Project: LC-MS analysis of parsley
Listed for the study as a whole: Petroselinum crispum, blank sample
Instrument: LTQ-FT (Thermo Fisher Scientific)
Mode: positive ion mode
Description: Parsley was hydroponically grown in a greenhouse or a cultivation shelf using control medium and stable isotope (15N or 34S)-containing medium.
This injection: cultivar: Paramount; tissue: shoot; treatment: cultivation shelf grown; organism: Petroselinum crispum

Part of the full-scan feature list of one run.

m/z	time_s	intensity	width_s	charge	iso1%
665.424	5922	2.0e5	29	1	39
655.276	5922	2.7e4	25	-	-
721.395	5927	1.0e5	45	1	35
705.422	5927	4.0e4	42	-	-
959.693	5927	3.6e4	46	-	-
560.322	5927	3.4e4	119	-	-
716.442	5927	2.6e4	114	-	-
700.464	5932	1.5e5	45	1	45
629.275	5935	5.8e4	26	-	-
747.090	5935	4.0e4	49	-	-
614.484	5935	2.2e4	34	-	-
943.516	5940	2.2e5	29	1	60
656.380	5940	1.6e5	74	1	43
794.505	5940	9.9e4	25	-	-
563.387	5940	5.7e4	38	-	-
962.498	5940	5.5e4	29	-	-
739.475	5940	5.4e4	20	-	-
777.486	5940	4.0e4	20	-	-
493.331	5940	3.8e4	56	-	-
647.416	5940	3.1e4	21	-	-
673.230	5940	3.1e4	46	-	-
1122.347	5940	2.8e4	47	-	-
621.398	5944	1.7e5	28	-	-
820.557	5944	1.3e5	33	1	51
562.073	5944	4.3e4	75	-	-
605.423	5944	4.0e4	29	-	-
575.433	5944	3.6e4	24	-	-
518.463	5944	3.4e4	134	-	-
841.488	5948	7.7e4	24	1	64
785.521	5948	4.2e4	16	-	-
803.541	5948	3.8e4	29	-	-
507.345	5948	3.6e4	66	-	-
371.102	5948	3.1e4	25	-	-
597.390	5952	7.3e4	52	-	-
632.403	5952	6.4e4	51	-	-
509.321	5952	3.8e4	45	-	-
1272.820	5952	3.3e4	38	-	-
523.335	5952	3.3e4	25	-	-
610.567	5952	3.2e4	125	-	-
673.219	5952	3.2e4	125	-	-
